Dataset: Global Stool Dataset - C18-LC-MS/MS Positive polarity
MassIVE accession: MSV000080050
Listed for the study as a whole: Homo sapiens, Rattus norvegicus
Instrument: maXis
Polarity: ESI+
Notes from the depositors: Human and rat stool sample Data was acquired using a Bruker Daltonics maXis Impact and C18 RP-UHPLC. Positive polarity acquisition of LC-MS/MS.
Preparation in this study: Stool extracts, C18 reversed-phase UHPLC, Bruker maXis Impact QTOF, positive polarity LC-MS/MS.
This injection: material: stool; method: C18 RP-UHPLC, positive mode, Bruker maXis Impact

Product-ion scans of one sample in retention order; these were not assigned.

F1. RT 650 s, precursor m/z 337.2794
strong (>30%): 95.087 105.072 109.103 113.060 119.087 121.103 133.103 135.118 145.103 147.118

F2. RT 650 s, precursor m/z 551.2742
strong (>30%): 523.279 551.274
medium (5-30%): 128.110 451.258 495.279 524.282 536.250
weak (<5%): 496.286 508.254 509.257

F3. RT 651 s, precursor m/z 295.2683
strong (>30%): 95.052 113.061
medium (5-30%): 93.071 105.073 109.128 118.000 121.103 135.118 161.140 295.269

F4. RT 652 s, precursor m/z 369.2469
strong (>30%): 369.245
medium (5-30%): 105.076 106.068 117.071 119.087 121.107 131.088 134.095 135.082 147.121

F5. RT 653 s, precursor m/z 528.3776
strong (>30%): 144.084 162.094 208.101 250.112
medium (5-30%): 120.082 190.090 198.131 204.105 251.114 358.268

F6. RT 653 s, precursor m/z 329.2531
strong (>30%): 105.070 117.072 119.087 129.071 131.089 145.104 159.119 171.120 173.134 199.149

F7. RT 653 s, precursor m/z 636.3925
strong (>30%): 165.068 168.050 469.349 636.393
medium (5-30%): 170.065 181.046 301.144 316.117 470.353 633.428

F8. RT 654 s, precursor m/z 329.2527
strong (>30%): 107.087 117.072 119.087 129.072 131.089 133.103 145.102 157.105 159.121 173.137

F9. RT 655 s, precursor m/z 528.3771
strong (>30%): 144.083 162.094 208.101 250.111
medium (5-30%): 190.089 198.131 204.106 209.103 251.115 358.268

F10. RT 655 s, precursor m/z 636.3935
strong (>30%): 165.068 469.349 633.427 634.433 636.394
medium (5-30%): 149.073 170.065 316.117 361.279 470.353

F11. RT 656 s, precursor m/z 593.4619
strong (>30%): 170.120 315.197
medium (5-30%): 128.110 156.105 202.110 231.173 269.190 273.183 316.199 448.388

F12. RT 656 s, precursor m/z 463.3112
strong (>30%): 165.093 403.287 463.310
medium (5-30%): 137.096 162.094 166.098 208.100 219.141 343.266 404.286

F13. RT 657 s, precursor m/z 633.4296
strong (>30%): 469.350 633.428
medium (5-30%): 149.071 165.068 170.065 303.273 316.116 470.355 481.390 531.396

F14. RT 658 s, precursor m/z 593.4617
strong (>30%): 156.104 170.121 315.197
medium (5-30%): 114.093 216.126 231.175 269.191 273.183 316.199 434.369

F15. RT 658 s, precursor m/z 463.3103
strong (>30%): 165.094 403.288 463.310
medium (5-30%): 123.120 166.097 205.130 208.100 384.324 404.292 461.350

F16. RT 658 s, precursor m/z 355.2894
strong (>30%): 95.087 109.104 123.119 133.104 147.120 161.136 245.231 263.242
medium (5-30%): 119.087 175.150

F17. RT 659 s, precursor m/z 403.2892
strong (>30%): 151.078 403.287
medium (5-30%): 95.087 152.082 188.117 191.109 251.132 297.215 401.281 401.326

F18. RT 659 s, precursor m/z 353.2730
strong (>30%): 95.087 107.087 109.103 121.103 133.104 137.133 161.133 175.151 245.231 263.241

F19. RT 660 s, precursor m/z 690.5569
strong (>30%): 377.273 690.557
medium (5-30%): 339.293 353.271 375.257 378.278
weak (<5%): 335.264 340.296 355.274 355.776

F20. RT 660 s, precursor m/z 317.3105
strong (>30%): 95.088 96.090 109.103 137.085 180.037
medium (5-30%): 97.104 110.107 123.119 165.013 181.047

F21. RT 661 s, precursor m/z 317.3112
strong (>30%): 95.087 97.102 109.103 137.085 137.135
medium (5-30%): 111.120 123.121 165.016 180.040 181.046

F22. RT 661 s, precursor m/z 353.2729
strong (>30%): 95.087 109.103 121.104 133.105 135.119 147.119 161.136 245.232 263.241 337.279

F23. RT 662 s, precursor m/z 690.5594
strong (>30%): 377.274 690.558
medium (5-30%): 339.294 355.274 375.256 376.258 378.277
weak (<5%): 197.121 353.276 357.242

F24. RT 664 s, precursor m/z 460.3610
strong (>30%): 165.095 221.097 443.335 444.340
medium (5-30%): 134.100 162.095 177.105 302.290 458.329 460.361

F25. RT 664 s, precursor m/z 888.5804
strong (>30%): 888.580
medium (5-30%): 485.262 597.397 599.421 691.467 704.481 705.482 706.488 764.496 765.501

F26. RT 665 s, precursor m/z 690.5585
strong (>30%): 375.257 377.273 690.558
medium (5-30%): 339.293 355.274 376.263 378.276 379.290
weak (<5%): 340.300 355.779

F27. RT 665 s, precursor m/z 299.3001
strong (>30%): 95.087 109.103 110.108
medium (5-30%): 115.067 123.121 137.136 149.135 173.042 199.153 225.182

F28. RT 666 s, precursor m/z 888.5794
strong (>30%): 764.496 888.582
medium (5-30%): 375.262 485.262 648.482 691.470 704.471 706.487 763.501 765.504

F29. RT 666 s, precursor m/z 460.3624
strong (>30%): 165.094 221.096 443.336
medium (5-30%): 162.092 208.103 222.100 302.293 444.338 458.358 460.360

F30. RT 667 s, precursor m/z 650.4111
strong (>30%): 165.069 182.067 184.083 469.352 650.409
medium (5-30%): 149.074 150.096 303.272 330.133 470.358
